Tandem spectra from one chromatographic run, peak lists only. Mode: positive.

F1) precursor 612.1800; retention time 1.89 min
221.1141; 5
223.1250; 4
266.9348; 1
269.0027; 3
281.0191; 7
283.0829; 4
321.3392; 1
355.0977; 62
356.0672; 36
357.1458; 100
358.1109; 1
371.0069; 1
372.0598; 3
373.2032; 4
416.1767; 1
417.1788; 1
427.4204; 2
491.0775; 2
496.4411; 1
505.1890; 2
521.5455; 1
552.6836; 2
565.7919; 1
567.5125; 1
571.4443; 2
577.7446; 1
579.2477; 9
594.4390; 5
595.2301; 8

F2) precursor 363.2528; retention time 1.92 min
99.0611; 43
115.0723; 1
149.0485; 13
162.8851; 1
175.2056; 1
193.1057; 3
204.9770; 2
215.1216; 2
247.0116; 100
247.9124; 3
257.2849; 1
265.1708; 27
283.2419; 1
300.2104; 1
305.0783; 4
315.0211; 1
317.3476; 2
318.2500; 7
321.8589; 7
322.7446; 5
326.9248; 6
345.3145; 6
346.0753; 6
350.7841; 1

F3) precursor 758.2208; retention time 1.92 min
98.0562; 5
110.0663; 5
115.9844; 7
149.0447; 79
167.0558; 17
178.0217; 6
221.0839; 38
225.0418; 27
233.0684; 5
239.0941; 14
281.0510; 97
285.0103; 15
299.0618; 100
320.1729; 6
326.9636; 8
341.0166; 53
344.9761; 13
355.0687; 45
359.0278; 71
415.0353; 55
429.0877; 12
430.6623; 6
467.0063; 6
632.2393; 7
700.4786; 8
723.9207; 6

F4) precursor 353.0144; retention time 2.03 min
100.9479; 7
109.1278; 16
110.0525; 7
111.1460; 8
123.1064; 11
137.1023; 7
151.1676; 8
179.1343; 22
191.1831; 21
193.0560; 24
222.0436; 8
223.2300; 10
225.1147; 14
233.1501; 6
241.1054; 10
265.0987; 12
271.1655; 17
279.2778; 15
282.0334; 7
285.1393; 7
287.1635; 12
289.1411; 13
290.1677; 13
293.1487; 8
295.1844; 57
297.6982; 23
301.2189; 8
307.3826; 27
310.1774; 12
310.8200; 7
311.8519; 27
312.8223; 13
317.1863; 34
334.3309; 14
335.2286; 100
336.0127; 36

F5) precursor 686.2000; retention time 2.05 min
208.9793; 3
221.1120; 2
279.2089; 2
281.1120; 3
282.8364; 2
341.0948; 13
342.0069; 3
343.0427; 10
355.0588; 10
356.0948; 5
357.1109; 12
371.1049; 12
429.0785; 50
430.0513; 39
431.0823; 100
432.1238; 3
446.3565; 1
447.1672; 6
486.8380; 1
498.6588; 2
532.9086; 2
554.3434; 1
580.8216; 3
583.9340; 2
588.3639; 1
605.5016; 2
622.6238; 1
623.4121; 2
625.2467; 1
626.5851; 3
633.6044; 1
641.3444; 2
641.9457; 2
668.3307; 5
669.4158; 4

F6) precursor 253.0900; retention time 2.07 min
83.0616; 2
90.9959; 1
97.1106; 4
98.8645; 1
109.1283; 1
113.0979; 3
121.0411; 8
123.1107; 1
126.9407; 7
135.1535; 1
140.9931; 3
143.1753; 2
147.1472; 3
151.1431; 6
153.0997; 4
165.0398; 7
167.0764; 1
173.2231; 1
175.0710; 5
176.0688; 2
177.0229; 4
179.2112; 8
189.1957; 2
191.1129; 2
193.1594; 18
195.0675; 7
197.1260; 7
207.1796; 11
208.1867; 1
209.1003; 4
210.0109; 2
211.1469; 13
212.0180; 4
217.1472; 21
235.1331; 100
235.9795; 10

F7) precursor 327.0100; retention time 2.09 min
91.9436; 1
98.9842; 100
153.0708; 4
171.0806; 2
174.9920; 9
225.9250; 1
229.1007; 2
233.0357; 10
240.9871; 1
249.9624; 1
251.0469; 4

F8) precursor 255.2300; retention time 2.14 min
81.0887; 2
111.1261; 1
117.1205; 1
123.1093; 2
128.9668; 1
135.0418; 2
136.9642; 2
139.1278; 4
143.0222; 1
149.1230; 5
155.1269; 2
164.1117; 2
167.0768; 1
177.0254; 2
179.2049; 1
181.2195; 3
182.0936; 2
183.2025; 2
185.1568; 7
191.1765; 3
193.2414; 2
195.1438; 12
199.1303; 5
211.2062; 1
214.0655; 8
215.1762; 3
219.2310; 33
219.8512; 4
228.2784; 3
237.2265; 100
238.1257; 13

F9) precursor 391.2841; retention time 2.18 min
71.1052; 13
113.0836; 30
148.9346; 93
167.0595; 21
260.3193; 4
261.1570; 20
279.0905; 100
328.3564; 2
349.7936; 1
373.2743; 4
374.0777; 1

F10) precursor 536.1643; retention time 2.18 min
147.0653; 5
149.0447; 56
167.0553; 12
221.0838; 12
223.0632; 10
225.0420; 3
239.0948; 5
281.0510; 82
283.0276; 1
297.0832; 2
299.0616; 100
326.9652; 7
341.0179; 12
344.9762; 22
355.0679; 3
359.0285; 15
415.0364; 45
503.1075; 2

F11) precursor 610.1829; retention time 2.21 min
147.0652; 2
149.0448; 17
167.0551; 3
221.0840; 28
225.0431; 3
239.0945; 12
266.9992; 5
268.9758; 1
281.0508; 16
285.0095; 29
299.0616; 19
341.0155; 1
344.9762; 4
355.0695; 100
359.0318; 1
373.0811; 1
400.9838; 12
415.0360; 10
418.9948; 5
425.3253; 2
489.0522; 1

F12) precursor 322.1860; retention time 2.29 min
148.8966; 1
152.0413; 1
185.0842; 1
197.0979; 1
202.8958; 2
205.1125; 4
236.2442; 3
240.0999; 1
241.1720; 6
259.1246; 3
262.2008; 2
262.9901; 1
264.3306; 2
268.1699; 2
277.0930; 100
277.9338; 6
280.1338; 1
281.9098; 2
304.1814; 16
305.1690; 13
305.8574; 2

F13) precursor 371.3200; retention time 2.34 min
111.0411; 3
128.9307; 28
147.0530; 26
195.0656; 5
227.1431; 2
228.2392; 1
240.2537; 1
241.1477; 30
253.0195; 2
259.1320; 100
260.0168; 3
261.2835; 1
268.2930; 3
268.9870; 1
280.2535; 1
295.2052; 3
311.0445; 2
327.3333; 1
329.0048; 18
329.9678; 3
335.2988; 3
353.1441; 5
354.2357; 3
355.0832; 16

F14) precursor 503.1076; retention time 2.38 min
123.0435; 3
183.1649; 8
219.1237; 21
221.0917; 9
257.8233; 5
266.9998; 4
272.8970; 2
281.0154; 100
285.1748; 4
297.2834; 9
301.1676; 4
303.3488; 4
309.2531; 5
310.3872; 6
312.2691; 13
326.9981; 7
341.1367; 9
363.3123; 4
368.0811; 4
373.0949; 4
377.3758; 9
378.1711; 4
387.4105; 6
415.0385; 43
421.4262; 6
422.1568; 4
428.2512; 4
440.2915; 24
443.2511; 7
449.2759; 6
457.1856; 10
457.8971; 51
461.8493; 4
484.7191; 45
485.4965; 27
486.2839; 28

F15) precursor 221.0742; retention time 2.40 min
81.1053; 3
119.0517; 7
125.0278; 5
133.0777; 3
134.9977; 2
137.0658; 7
148.9863; 3
159.9322; 5
160.9753; 36
162.0528; 52
163.1581; 6
175.0767; 6
176.0232; 59
176.9467; 11
178.1355; 9
179.0391; 12
180.0216; 67
203.1309; 100
204.1755; 17

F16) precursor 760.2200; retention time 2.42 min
184.0419; 2
221.0827; 3
281.0430; 61
282.0692; 22
283.0558; 32
285.0677; 2
295.1417; 4
300.1786; 3
341.0307; 4
342.0892; 9
343.1188; 9
355.1730; 13
356.1341; 7
357.0524; 5
369.1844; 3
370.1780; 4
415.2024; 3
417.0668; 5
429.0929; 29
430.0810; 16
431.0742; 44
445.1839; 5
447.2540; 2
456.6535; 3
503.2567; 32
504.2763; 12
505.1174; 100
561.7546; 4
575.6470; 6
589.3628; 4
637.1998; 3
639.0389; 5
697.4885; 6
715.0948; 3
742.9521; 7
743.5737; 2

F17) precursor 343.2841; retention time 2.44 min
101.1399; 10
104.1034; 6
119.0338; 38
138.0596; 3
159.0603; 7
168.1031; 6
170.0319; 4
180.2245; 8
199.0908; 5
204.1027; 7
213.1877; 4
216.2019; 15
219.1111; 14
220.1739; 11
225.2272; 4
231.0958; 100
243.2436; 58
251.2387; 20
254.1315; 4
267.2133; 10
269.2381; 7
277.3039; 12
280.2051; 11
280.8503; 20
282.2699; 30
283.2557; 11
287.2656; 8
297.2974; 10
299.2661; 28
300.0363; 4
302.1694; 44
307.9507; 5
311.1281; 11
316.1338; 16
325.3990; 71
326.2902; 23

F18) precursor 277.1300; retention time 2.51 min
116.9697; 7
127.0293; 2
136.0810; 1
143.1132; 2
147.1570; 1
149.1029; 5
151.1738; 2
157.1347; 4
158.9979; 3
165.1374; 5
169.1722; 3
177.1701; 2
187.2196; 2
189.1111; 1
191.0845; 9
191.9459; 7
193.0816; 1
197.9072; 6
202.2062; 1
203.0452; 100
205.8795; 12
207.0270; 3
217.0660; 5
219.1723; 7
221.0733; 2
231.2184; 17
233.2428; 16
235.0600; 8
236.0366; 10
236.7614; 3
241.2515; 7
246.9572; 1
249.2941; 3
259.0988; 38
260.1518; 6

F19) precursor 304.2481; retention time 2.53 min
113.0964; 3
125.0965; 1
143.1617; 6
189.1918; 7
192.2038; 5
195.1592; 2
209.1733; 5
210.1944; 3
216.0432; 8
227.2000; 3
233.2290; 14
237.0717; 2
241.1306; 33
242.7216; 5
244.2868; 8
245.0311; 17
246.8168; 2
258.8503; 29
259.9565; 22
262.9569; 2
268.2918; 5
269.1050; 11
286.2485; 42
287.1080; 100
287.9631; 1

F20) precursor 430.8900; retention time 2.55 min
123.1030; 1
207.0569; 1
208.9413; 12
210.9657; 6
217.1117; 1
245.1745; 2
260.7655; 1
269.2418; 1
271.2967; 2
318.8853; 42
320.8479; 100
321.8798; 1
325.3438; 1
339.7340; 1
341.0425; 8
342.1235; 17
343.0499; 20
349.3056; 1
350.3008; 1
367.2636; 11
368.2139; 11
371.8144; 3
385.3046; 20
386.2401; 5
389.6848; 4
395.2669; 4
403.3996; 2
412.3537; 3
413.2420; 11
414.2672; 2
415.3052; 1

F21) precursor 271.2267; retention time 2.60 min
99.0695; 3
109.1082; 4
140.9911; 2
149.0771; 5
175.1112; 7
176.1306; 3
179.1096; 2
192.0872; 3
197.0628; 4
199.0149; 2
209.2050; 3
212.1101; 10
213.0126; 5
217.1132; 1
218.1729; 3
225.1287; 7
227.1032; 10
229.0631; 3
231.0781; 2
234.1703; 10
235.1154; 20
236.1693; 3
241.0225; 2
244.9065; 2
253.1390; 100
254.0951; 9

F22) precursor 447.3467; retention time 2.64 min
85.0603; 15
141.0332; 58
148.9885; 3
166.9242; 2
275.1854; 2
278.9807; 2
284.1227; 1
289.0812; 100
295.2755; 2
307.2063; 24
365.0984; 1
366.6773; 2
376.1740; 1
384.1268; 6
401.2529; 6
402.2889; 10
405.8948; 1
412.3551; 3
429.2996; 8
430.2837; 24
431.1817; 53
432.0092; 2
432.9125; 1

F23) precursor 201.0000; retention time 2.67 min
100.9566; 6
111.0445; 2
113.0598; 2
114.0548; 2
114.1150; 2
115.9801; 5
118.9430; 1
118.9673; 11
125.9724; 3
128.9627; 1
129.0550; 1
133.9907; 5
136.9538; 3
139.9881; 1
140.9959; 2
142.0034; 12
155.0338; 9
157.0268; 25
159.0060; 10
159.9699; 100
160.0131; 6
170.0097; 4
173.0973; 1
173.9942; 2
175.0369; 2
177.9804; 26
183.0289; 4
185.0328; 4

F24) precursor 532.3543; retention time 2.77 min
319.1092; 5
375.1720; 100
431.2345; 75
487.2969; 26
532.3546; 4

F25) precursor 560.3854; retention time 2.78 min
137.1364; 2
277.0831; 2
283.1707; 2
287.2240; 3
323.2068; 2
357.8790; 2
370.4281; 3
388.3202; 4
403.3475; 13
411.4807; 3
417.1204; 2
419.4040; 2
435.4106; 4
440.5037; 3
441.4520; 2
446.5285; 2
459.4130; 3
461.3020; 3
464.2979; 2
478.5548; 5
479.4466; 16
481.3600; 4
487.4103; 9
488.2287; 2
496.2692; 8
497.3541; 100
498.1736; 4
500.3720; 4
503.3402; 4
514.4416; 9
515.3938; 46
516.5006; 5
524.2305; 3
528.3096; 3
542.3447; 27
543.4166; 11

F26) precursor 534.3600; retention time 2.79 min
127.8533; 3
135.8783; 3
167.0262; 3
198.9543; 3
230.8593; 3
233.0525; 2
281.3527; 3
285.2361; 3
293.0852; 3
320.1147; 3
375.1687; 22
376.1751; 78
377.1783; 98
431.2258; 4
432.2388; 37
433.2404; 100
469.2678; 3
489.3043; 38
530.9441; 3
534.3611; 7

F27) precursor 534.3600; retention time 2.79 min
431.3061; 2
432.2983; 12
433.2866; 19
487.5047; 4
488.3736; 38
489.3452; 100
490.3362; 2
517.3786; 1

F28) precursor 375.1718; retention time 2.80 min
263.0466; 100
319.1093; 84
375.1720; 18

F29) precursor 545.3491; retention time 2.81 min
420.3705; 2
464.2828; 100
465.3560; 2
482.2528; 47
500.2641; 32
501.1624; 1
509.3357; 3
527.3262; 27
528.2541; 3

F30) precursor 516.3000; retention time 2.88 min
204.1351; 3
247.2042; 2
269.2006; 5
270.1877; 14
287.1727; 5
288.1702; 13
299.2666; 2
355.3452; 4
361.2963; 8
362.2804; 38
373.2859; 15
383.2141; 2
391.3056; 4
411.3325; 2
418.0869; 3
432.2726; 4
435.3114; 12
436.3257; 2
442.2466; 5
452.4691; 2
453.2891; 25
460.1523; 12
461.2168; 4
462.3546; 5
463.2881; 4
471.2756; 38
472.6712; 3
479.7168; 3
480.3430; 23
481.3031; 16
487.2468; 12
488.3184; 4
498.2453; 100
499.2903; 95
500.1019; 4
501.1100; 6

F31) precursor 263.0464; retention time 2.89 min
121.0523; 3
123.1136; 5
125.0232; 3
126.0241; 2
133.1642; 2
135.0843; 3
137.0834; 8
143.0789; 3
147.1665; 7
151.0525; 3
165.1379; 6
167.0782; 2
169.0466; 2
173.9920; 2
175.1776; 9
177.1402; 8
181.1839; 3
183.2001; 1
190.1701; 2
192.0888; 2
193.1438; 6
199.0287; 2
202.0233; 1
203.1827; 13
204.2178; 3
206.9154; 2
207.7650; 1
209.2119; 1
217.1896; 3
218.0744; 1
219.1520; 6
221.1965; 3
227.2285; 8
244.3007; 12
245.2464; 100
246.2538; 8

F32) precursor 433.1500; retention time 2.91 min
147.1466; 2
159.0574; 3
187.0335; 2
189.1402; 1
192.9743; 1
204.9330; 1
215.0873; 10
223.0702; 7
227.0213; 2
244.9446; 12
271.2292; 3
279.0916; 30
280.2134; 1
321.0167; 32
321.9557; 1
322.8839; 3
334.0015; 1
335.1576; 19
375.3553; 1
376.1942; 9
377.1165; 100
378.1318; 4
387.2576; 2
388.2888; 1
397.2389; 1
414.4211; 2
415.2526; 8
416.2858; 4
424.8202; 2

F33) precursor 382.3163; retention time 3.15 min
101.1245; 1
103.0546; 100
119.0733; 1
174.9991; 56
319.1861; 4
322.2185; 2
324.1857; 2
336.3585; 2
337.1808; 21
338.2286; 3
339.3353; 1
346.3224; 1
347.1939; 3
364.2052; 19
365.1760; 9
365.8028; 1

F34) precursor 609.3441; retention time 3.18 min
123.0597; 5
183.9432; 1
261.2561; 1
325.2712; 1
353.3821; 3
355.0978; 15
398.3980; 1
407.3029; 1
431.2934; 7
473.4919; 1
487.3156; 100
511.9087; 1
523.4446; 1
534.3622; 1
546.3791; 2
551.4848; 2
553.3118; 2
563.8707; 1
564.5642; 3
574.3575; 3
577.2363; 2
582.5176; 1
591.2201; 15
592.4064; 57
593.2507; 2
600.9217; 3

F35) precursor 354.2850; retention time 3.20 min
103.0600; 100
175.0771; 70
309.3221; 3
335.3590; 1
336.3987; 7
337.2351; 31

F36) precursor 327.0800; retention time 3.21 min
89.0804; 4
133.0064; 15
174.8914; 10
177.0201; 8
221.0657; 5
227.0196; 1
239.1164; 3
250.9160; 100
253.1726; 2
265.1450; 1
281.1968; 1
283.1114; 2
291.0189; 1
308.2219; 2
309.1610; 9
310.1401; 2

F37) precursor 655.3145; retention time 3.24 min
293.2716; 8
317.9019; 12
335.6715; 8
353.3257; 9
355.3518; 15
356.3659; 7
371.3367; 9
378.0994; 14
381.4203; 17
413.2045; 9
490.4279; 27
494.2851; 17
505.2627; 26
525.4283; 19
541.5573; 10
543.3273; 9
545.3956; 12
546.5312; 9
569.3125; 9
574.4957; 8
577.4149; 8
592.5032; 33
595.3943; 19
597.5208; 9
599.3025; 100
602.4547; 10
610.5179; 17
611.6154; 10
620.7050; 11
625.6195; 9
628.9578; 11
636.8302; 23
637.4917; 77
638.4266; 100
643.7062; 13
646.5597; 14

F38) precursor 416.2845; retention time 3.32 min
133.0132; 1
155.0511; 2
177.0395; 1
186.9527; 1
239.2833; 1
240.9533; 1
252.0877; 2
253.0785; 5
268.0580; 4
268.9158; 100
284.9222; 6
296.2705; 1
303.1747; 1
320.9449; 2
327.1590; 1
333.9837; 9
335.0219; 26
335.7828; 1
342.0928; 2
350.1024; 2
350.9935; 4
353.2118; 4
357.1791; 2
360.2758; 1
370.0558; 1
371.2874; 69
372.0201; 4
372.8447; 1
380.1794; 1
381.2879; 2
384.0886; 4
384.9449; 1
386.1097; 1
398.4158; 3
399.4539; 3

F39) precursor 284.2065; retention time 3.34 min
104.9923; 10
128.9540; 3
133.0855; 4
252.1313; 100
284.2057; 4

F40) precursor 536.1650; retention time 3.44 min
147.0654; 5
149.0448; 56
167.0553; 10
221.0844; 13
223.0633; 11
225.0433; 4
239.0948; 6
281.0511; 83
283.0293; 1
297.0816; 2
299.0618; 100
326.9656; 9
341.0176; 12
344.9761; 24
355.0701; 2
359.0285; 17
415.0367; 48
503.1064; 2

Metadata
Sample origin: Mus musculus
Instrument: LTQ Orbitrap Velos
Material: lung
Method: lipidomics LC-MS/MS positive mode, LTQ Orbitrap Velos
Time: 7 days
Study: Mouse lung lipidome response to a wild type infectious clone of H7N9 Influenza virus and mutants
